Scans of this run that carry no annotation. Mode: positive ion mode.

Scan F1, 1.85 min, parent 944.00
135.67 = 3.4; 312.47 = 27.9; 404.49 = 27.9; 450.27 = 29.9; 451.50 = 34.7; 507.56 = 29.9; 517.96 = 32.0; 543.93 = 23.8; 590.99 = 25.2; 598.29 = 23.1; 626.76 = 30.6; 759.62 = 23.1; 760.79 = 19.0; 765.74 = 33.3; 776.14 = 26.5; 789.98 = 22.4; 803.83 = 31.3; 816.66 = 36.7; 888.83 = 32.6; 903.00 = 19.0; 920.61 = 17.0; 943.75 = 8.2; 943.99 = 100.0; 944.35 = 6.8

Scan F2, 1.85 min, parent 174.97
57.30 = 11.4; 66.05 = 14.5; 75.76 = 17.9; 79.82 = 17.6; 80.51 = 11.1; 81.15 = 15.4; 90.63 = 13.6; 91.93 = 17.0; 101.86 = 15.1; 109.75 = 14.2; 116.93 = 13.3; 120.95 = 14.2; 121.09 = 12.7; 126.55 = 11.1; 134.94 = 12.0; 138.95 = 100.0; 139.95 = 12.7; 140.96 = 15.4; 142.98 = 11.7; 145.04 = 13.9; 152.95 = 13.3; 154.55 = 14.5; 156.78 = 17.0; 156.97 = 38.9; 157.97 = 12.7; 159.37 = 13.9; 168.96 = 15.7; 174.97 = 28.7

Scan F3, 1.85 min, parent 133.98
106.96 = 24.5; 113.34 = 27.4; 116.93 = 100.0; 133.99 = 52.0; 134.08 = 18.6

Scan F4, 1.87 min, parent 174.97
49.47 = 20.2; 62.83 = 12.1; 68.50 = 16.3; 77.50 = 14.0; 81.40 = 21.0; 110.98 = 11.7; 112.60 = 14.8; 113.96 = 14.8; 115.06 = 17.1; 116.98 = 12.8; 120.95 = 17.1; 124.84 = 24.1; 124.97 = 16.3; 134.48 = 17.9; 134.95 = 16.7; 135.47 = 23.7; 138.95 = 34.3; 140.96 = 25.7; 140.97 = 23.4; 142.98 = 21.8; 143.01 = 12.8; 156.96 = 45.9; 156.97 = 33.5; 158.96 = 13.2; 158.97 = 17.1; 163.96 = 19.5; 172.97 = 16.0; 174.97 = 100.0

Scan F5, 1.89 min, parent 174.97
63.99 = 15.4; 81.33 = 20.9; 97.96 = 19.0; 102.53 = 13.2; 104.12 = 18.7; 104.41 = 12.8; 106.81 = 19.0; 108.10 = 14.3; 116.93 = 15.4; 116.99 = 13.5; 120.95 = 17.9; 124.98 = 20.1; 127.95 = 21.2; 134.95 = 15.4; 138.95 = 46.9; 139.95 = 19.4; 140.97 = 27.8; 153.02 = 11.7; 156.64 = 13.2; 156.96 = 17.6; 157.54 = 11.4; 157.97 = 17.2; 158.97 = 15.4; 161.04 = 13.5; 166.95 = 12.8; 168.96 = 14.6; 174.97 = 100.0; 175.00 = 15.4

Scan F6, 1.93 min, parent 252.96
51.40 = 18.2; 96.66 = 18.5; 103.47 = 16.2; 120.96 = 17.8; 134.93 = 17.8; 140.96 = 16.6; 142.98 = 16.6; 147.87 = 15.3; 164.98 = 18.5; 168.93 = 30.2; 183.92 = 15.6; 193.88 = 16.2; 194.91 = 21.0; 194.95 = 20.1; 198.93 = 59.9; 200.95 = 17.5; 201.93 = 16.9; 203.29 = 19.4; 203.93 = 16.9; 216.94 = 58.3; 228.40 = 18.2; 231.93 = 18.5; 234.95 = 100.0; 235.94 = 26.1; 236.95 = 15.6; 239.94 = 18.2; 242.91 = 21.0; 252.95 = 22.3

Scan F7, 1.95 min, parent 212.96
80.08 = 42.8; 88.81 = 41.9; 88.95 = 53.3; 97.96 = 100.0; 98.00 = 61.9; 98.96 = 54.3; 104.96 = 43.8; 106.97 = 64.7; 115.97 = 40.0; 116.47 = 63.8; 116.93 = 48.6; 124.97 = 58.1; 125.05 = 52.4; 125.48 = 54.3; 127.94 = 40.9; 133.98 = 98.1; 135.48 = 49.5; 137.99 = 60.9; 138.96 = 74.3; 142.99 = 93.3; 150.96 = 41.9; 150.98 = 49.5; 152.95 = 39.0; 164.98 = 37.1; 168.93 = 45.7; 168.98 = 43.8; 174.98 = 42.8; 193.94 = 51.4

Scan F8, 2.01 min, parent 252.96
55.56 = 12.0; 94.95 = 10.7; 125.81 = 11.5; 128.08 = 11.5; 135.62 = 11.0; 143.82 = 11.5; 145.74 = 10.7; 149.98 = 14.3; 150.95 = 11.0; 155.96 = 13.5; 156.97 = 12.5; 180.08 = 15.3; 198.93 = 52.4; 199.92 = 10.7; 201.62 = 13.5; 204.95 = 20.5; 209.92 = 12.3; 210.34 = 16.4; 213.94 = 14.6; 216.94 = 34.5; 217.93 = 11.3; 218.89 = 11.5; 218.94 = 12.5; 224.91 = 11.5; 234.95 = 100.0; 234.99 = 13.3; 239.94 = 11.3; 252.96 = 26.3

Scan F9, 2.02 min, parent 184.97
49.05 = 16.4; 83.62 = 17.9; 88.95 = 17.5; 91.62 = 26.3; 97.96 = 17.5; 98.97 = 36.5; 106.97 = 35.0; 107.05 = 18.6; 107.46 = 20.8; 115.97 = 28.5; 123.98 = 20.1; 124.98 = 16.8; 125.47 = 20.8; 125.98 = 21.5; 133.98 = 100.0; 134.62 = 19.0; 137.45 = 29.2; 138.97 = 17.5; 142.98 = 17.9; 143.48 = 17.2; 143.98 = 35.0; 152.96 = 23.7; 154.47 = 19.0; 164.97 = 20.8; 172.97 = 23.4; 175.00 = 17.2; 176.99 = 28.1; 178.93 = 21.2

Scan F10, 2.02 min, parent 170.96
49.14 = 31.3; 50.26 = 36.4; 74.05 = 57.6; 80.38 = 42.4; 97.98 = 70.7; 103.51 = 50.5; 107.47 = 40.4; 116.93 = 57.6; 118.93 = 34.4; 124.98 = 12.1; 133.63 = 45.5; 134.94 = 100.0; 136.98 = 37.4; 138.94 = 41.4; 142.98 = 93.9; 152.95 = 71.7; 163.96 = 63.6; 170.97 = 51.5

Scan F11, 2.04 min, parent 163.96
66.06 = 38.6; 66.07 = 9.9; 97.96 = 43.9; 97.99 = 32.6; 106.07 = 36.4; 106.97 = 28.8; 115.97 = 36.4; 116.93 = 26.5; 124.99 = 36.4; 126.97 = 26.5; 130.98 = 33.3; 133.98 = 100.0; 135.16 = 31.1; 142.98 = 42.4; 150.13 = 25.8

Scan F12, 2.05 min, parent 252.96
72.54 = 12.9; 72.81 = 11.2; 125.44 = 13.2; 134.94 = 12.2; 151.91 = 14.2; 156.97 = 15.0; 165.90 = 20.3; 166.60 = 13.2; 168.93 = 14.2; 176.63 = 13.5; 177.39 = 16.0; 180.92 = 27.9; 181.94 = 11.4; 183.91 = 15.2; 197.06 = 12.7; 198.93 = 45.4; 200.93 = 25.4; 205.15 = 11.9; 208.43 = 12.4; 208.92 = 20.3; 213.93 = 11.2; 216.93 = 41.1; 216.98 = 11.7; 220.41 = 13.2; 232.92 = 14.0; 234.95 = 100.0; 236.95 = 18.0; 252.99 = 12.7

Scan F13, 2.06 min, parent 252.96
55.65 = 12.4; 72.24 = 12.6; 120.96 = 26.4; 133.91 = 12.4; 137.96 = 14.3; 150.96 = 16.6; 153.15 = 14.3; 156.97 = 13.8; 158.92 = 13.5; 176.93 = 12.6; 180.92 = 19.9; 182.94 = 14.9; 194.93 = 16.0; 197.79 = 12.6; 198.44 = 13.2; 198.92 = 33.2; 200.91 = 24.4; 203.94 = 14.9; 209.95 = 14.3; 216.94 = 47.2; 230.93 = 14.3; 234.83 = 14.3; 234.95 = 100.0; 235.95 = 19.9; 244.26 = 13.2; 248.94 = 12.6; 252.95 = 32.9; 252.99 = 13.5

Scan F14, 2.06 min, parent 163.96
45.79 = 42.2; 47.28 = 24.3; 66.74 = 26.0; 88.96 = 39.3; 89.46 = 27.7; 97.96 = 20.8; 98.96 = 25.4; 106.96 = 29.5; 107.96 = 28.9; 116.93 = 25.4; 116.96 = 26.6; 124.97 = 26.0; 125.97 = 6.9; 127.94 = 32.4; 133.98 = 36.4; 134.94 = 6.9; 134.98 = 28.9; 137.96 = 25.4; 142.98 = 100.0; 143.49 = 27.7; 144.95 = 22.0; 152.95 = 30.6; 163.96 = 28.3

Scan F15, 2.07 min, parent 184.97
52.46 = 24.4; 57.64 = 26.2; 88.95 = 24.4; 90.92 = 27.4; 91.66 = 32.9; 97.96 = 59.1; 98.45 = 30.5; 100.95 = 25.6; 103.98 = 28.7; 115.97 = 45.1; 116.93 = 36.0; 119.95 = 25.0; 120.96 = 36.6; 124.97 = 45.7; 125.48 = 25.6; 125.52 = 32.9; 133.98 = 94.5; 134.48 = 39.0; 134.94 = 27.4; 134.99 = 63.4; 136.82 = 28.7; 136.95 = 26.8; 138.96 = 56.7; 140.96 = 30.5; 142.98 = 100.0; 146.97 = 23.8; 174.99 = 42.1; 184.97 = 25.6

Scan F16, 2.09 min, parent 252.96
49.40 = 11.5; 55.73 = 13.5; 72.19 = 12.7; 102.20 = 12.7; 109.87 = 13.7; 114.00 = 13.7; 124.31 = 12.7; 154.99 = 12.5; 165.91 = 14.7; 178.92 = 11.8; 180.92 = 13.5; 181.91 = 11.3; 184.97 = 11.5; 198.93 = 46.6; 199.93 = 12.3; 200.92 = 14.2; 200.95 = 13.7; 201.92 = 13.0; 208.92 = 12.0; 210.90 = 11.3; 216.94 = 50.5; 218.94 = 19.8; 234.95 = 100.0; 235.96 = 25.5; 236.95 = 23.8; 236.97 = 11.5; 246.16 = 13.7; 252.95 = 42.7

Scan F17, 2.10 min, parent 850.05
386.97 = 13.9; 388.99 = 13.4; 454.95 = 30.5; 460.99 = 17.7; 470.29 = 4.3; 471.95 = 20.3; 503.29 = 38.5; 543.96 = 15.5; 544.97 = 20.8; 556.29 = 22.5; 563.96 = 17.1; 574.03 = 13.9; 581.49 = 22.5; 587.71 = 17.7; 649.37 = 20.3; 655.98 = 18.2; 661.70 = 27.3; 675.96 = 33.7; 676.98 = 14.4; 683.64 = 15.5; 694.00 = 16.0; 808.00 = 100.0; 808.12 = 24.6; 808.98 = 18.2

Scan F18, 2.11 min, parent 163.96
89.96 = 38.7; 93.44 = 34.9; 97.96 = 41.5; 97.99 = 34.9; 106.97 = 64.2; 113.98 = 43.4; 115.97 = 41.5; 115.99 = 56.6; 116.95 = 42.5; 116.96 = 49.0; 117.99 = 36.8; 122.99 = 6.6; 124.97 = 100.0; 126.50 = 9.4; 133.98 = 66.0; 134.94 = 52.8; 134.98 = 51.9; 135.64 = 14.1; 142.81 = 14.1; 142.98 = 34.0; 143.06 = 8.5; 143.48 = 50.9; 145.49 = 56.6; 156.97 = 34.9; 159.58 = 38.7

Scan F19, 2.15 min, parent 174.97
51.90 = 22.9; 64.46 = 31.8; 73.22 = 19.4; 85.66 = 21.8; 97.96 = 24.7; 98.25 = 30.0; 98.30 = 22.9; 102.82 = 25.3; 107.95 = 31.2; 115.45 = 25.9; 116.93 = 18.2; 120.95 = 42.4; 122.94 = 18.8; 131.19 = 30.0; 134.47 = 27.1; 136.13 = 19.4; 136.47 = 24.1; 138.95 = 47.7; 139.95 = 26.5; 140.96 = 34.1; 142.98 = 29.4; 143.25 = 25.3; 152.96 = 15.9; 156.97 = 100.0; 158.97 = 72.9; 163.98 = 35.3; 166.95 = 26.5; 174.97 = 77.6

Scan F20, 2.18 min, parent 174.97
47.05 = 33.1; 52.12 = 33.7; 57.68 = 36.7; 61.72 = 34.9; 66.90 = 36.7; 68.31 = 28.9; 88.79 = 27.7; 103.44 = 38.5; 117.01 = 31.9; 120.95 = 43.4; 122.95 = 28.3; 124.97 = 34.3; 125.97 = 29.5; 133.98 = 30.1; 136.94 = 24.1; 138.95 = 61.4; 139.01 = 30.7; 140.96 = 76.5; 142.98 = 25.3; 147.23 = 23.5; 152.94 = 24.1; 154.95 = 38.0; 154.98 = 30.7; 156.96 = 44.6; 157.96 = 43.4; 163.96 = 33.1; 164.46 = 30.7; 174.98 = 100.0

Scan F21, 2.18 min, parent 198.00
92.43 = 29.9; 106.97 = 23.7; 116.94 = 27.7; 118.75 = 29.9; 118.93 = 20.3; 120.95 = 23.7; 122.95 = 27.1; 123.11 = 22.6; 124.72 = 27.7; 128.94 = 25.4; 131.29 = 19.8; 134.94 = 28.2; 138.95 = 69.5; 140.96 = 69.5; 151.96 = 25.4; 152.94 = 24.9; 156.97 = 39.6; 158.95 = 25.4; 158.97 = 57.6; 168.92 = 22.0; 168.95 = 21.5; 170.96 = 22.0; 170.99 = 21.5; 174.97 = 100.0; 175.00 = 20.3; 176.98 = 52.0; 183.10 = 28.2; 193.94 = 24.9

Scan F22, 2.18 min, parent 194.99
88.74 = 32.3; 89.44 = 54.2; 99.01 = 36.5; 109.07 = 41.7; 115.39 = 42.7; 116.93 = 43.8; 122.53 = 66.7; 128.98 = 47.9; 131.97 = 55.2; 134.94 = 58.3; 136.95 = 35.4; 136.98 = 46.9; 138.95 = 42.7; 143.49 = 42.7; 144.39 = 19.8; 151.01 = 34.4; 154.95 = 29.2; 156.96 = 100.0; 158.86 = 21.9; 170.96 = 28.1; 173.01 = 61.5; 174.97 = 47.9; 175.98 = 40.6; 176.94 = 40.6; 179.91 = 37.5; 192.98 = 37.5; 194.95 = 50.0

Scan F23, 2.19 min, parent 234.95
52.66 = 34.9; 78.47 = 22.1; 97.34 = 21.5; 110.39 = 20.3; 122.96 = 20.3; 124.42 = 32.0; 130.92 = 26.7; 131.13 = 36.0; 132.93 = 33.1; 142.77 = 39.5; 155.16 = 32.0; 157.44 = 20.9; 168.93 = 26.2; 179.45 = 26.2; 180.91 = 22.1; 185.92 = 20.9; 188.93 = 20.3; 194.92 = 26.2; 198.94 = 50.6; 198.98 = 28.5; 200.93 = 25.6; 201.94 = 30.2; 203.93 = 29.1; 214.95 = 29.1; 216.94 = 100.0; 218.96 = 30.2; 234.95 = 82.6; 234.99 = 23.3

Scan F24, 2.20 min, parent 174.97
45.38 = 12.3; 56.66 = 11.6; 86.09 = 8.9; 90.98 = 17.4; 98.70 = 12.3; 102.42 = 18.1; 102.57 = 12.6; 106.96 = 18.1; 114.99 = 13.0; 115.97 = 17.7; 120.94 = 16.4; 122.96 = 15.7; 128.95 = 15.4; 130.02 = 14.0; 133.85 = 10.6; 134.98 = 21.5; 138.95 = 38.2; 139.97 = 17.7; 140.95 = 15.4; 143.00 = 12.6; 144.93 = 10.2; 152.96 = 13.3; 155.96 = 17.7; 156.97 = 39.6; 158.97 = 15.4; 173.00 = 13.0; 173.47 = 20.8; 174.97 = 100.0

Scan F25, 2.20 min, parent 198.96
50.61 = 16.9; 97.87 = 16.4; 100.28 = 24.4; 102.95 = 20.4; 115.99 = 28.4; 116.93 = 20.9; 122.95 = 18.9; 122.97 = 25.9; 132.90 = 20.4; 138.96 = 48.3; 139.96 = 27.4; 140.95 = 25.9; 140.98 = 17.9; 150.96 = 27.4; 151.92 = 17.9; 152.96 = 22.4; 156.96 = 100.0; 157.96 = 19.4; 158.97 = 39.3; 160.93 = 23.9; 160.98 = 26.4; 172.96 = 25.9; 174.98 = 63.2; 175.97 = 19.4; 176.99 = 31.3; 183.00 = 23.4; 183.48 = 27.9; 192.98 = 18.4

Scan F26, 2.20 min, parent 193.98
72.30 = 37.8; 94.07 = 37.8; 116.94 = 42.2; 117.45 = 48.9; 120.96 = 37.8; 121.52 = 54.4; 134.94 = 72.2; 134.96 = 47.8; 136.93 = 54.4; 136.97 = 37.8; 137.83 = 25.6; 138.95 = 32.2; 150.01 = 64.5; 152.95 = 100.0; 154.99 = 38.9; 157.92 = 44.4; 158.97 = 53.3; 158.99 = 27.8; 168.91 = 54.4; 170.96 = 52.2; 172.97 = 53.3; 176.98 = 34.4; 186.93 = 40.0; 191.00 = 54.4

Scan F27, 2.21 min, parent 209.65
51.80 = 32.4; 105.39 = 36.8; 106.96 = 35.1; 115.90 = 46.5; 116.94 = 59.7; 116.97 = 34.2; 120.94 = 45.6; 120.96 = 33.3; 124.97 = 86.9; 125.47 = 48.2; 132.92 = 42.1; 133.98 = 100.0; 134.48 = 48.2; 135.94 = 48.2; 138.95 = 44.7; 145.95 = 48.2; 150.93 = 43.8; 151.05 = 31.6; 152.95 = 29.0; 159.98 = 40.4; 161.09 = 46.5; 166.93 = 40.4; 168.94 = 62.3; 172.96 = 98.2; 174.99 = 51.8; 175.99 = 33.3; 178.92 = 30.7; 179.98 = 47.4

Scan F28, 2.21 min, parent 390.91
70.09 = 46.9; 89.89 = 30.6; 137.40 = 25.5; 149.02 = 100.0; 157.10 = 28.6; 188.95 = 45.9; 210.89 = 36.7; 232.85 = 42.8; 251.11 = 24.5; 252.91 = 60.2; 262.93 = 46.9; 277.93 = 34.7; 303.84 = 50.0; 312.56 = 56.1; 314.88 = 30.6; 316.84 = 33.7; 321.19 = 32.6; 335.01 = 46.9; 337.09 = 20.4; 339.08 = 27.5; 339.88 = 49.0; 350.88 = 41.8; 351.87 = 23.5; 356.89 = 35.7; 358.87 = 34.7; 370.89 = 28.6; 372.89 = 50.0; 389.18 = 20.4

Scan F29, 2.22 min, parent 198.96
59.50 = 22.6; 66.68 = 32.8; 73.20 = 26.0; 75.03 = 26.6; 92.32 = 27.7; 101.96 = 23.2; 106.54 = 22.0; 110.72 = 26.6; 116.93 = 100.0; 122.57 = 23.7; 131.97 = 38.4; 136.89 = 23.2; 138.95 = 92.1; 138.97 = 39.6; 140.96 = 39.6; 143.94 = 24.3; 152.95 = 28.2; 156.96 = 34.5; 157.96 = 55.9; 158.50 = 28.8; 158.97 = 26.0; 168.92 = 26.0; 172.97 = 31.1; 174.98 = 49.1; 176.98 = 49.7; 180.94 = 22.0; 192.64 = 26.0; 198.96 = 24.9

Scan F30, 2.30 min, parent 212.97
62.97 = 54.3; 89.45 = 54.3; 97.95 = 90.3; 115.97 = 68.0; 116.48 = 71.8; 116.84 = 45.6; 116.97 = 49.5; 120.95 = 39.8; 124.98 = 48.5; 133.98 = 100.0; 134.48 = 58.3; 134.94 = 44.7; 134.98 = 52.4; 142.98 = 47.6; 143.48 = 52.4; 143.99 = 55.3; 152.95 = 43.7; 170.96 = 55.3; 172.97 = 51.5; 173.49 = 43.7; 174.99 = 47.6; 176.94 = 48.5; 177.92 = 44.7; 178.96 = 48.5; 180.01 = 46.6; 194.90 = 43.7; 202.96 = 49.5; 203.98 = 52.4

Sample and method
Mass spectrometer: maXis
Study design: Fractions of extracts from 39 marine-derived actinomycete bacterial strains were analysed by LC-MS for natural product discovery. Solvent blanks are interspersed between samples. No experimental comparison is designed.
Sample: run type: blank
Study: ICBG Stuffs Upload
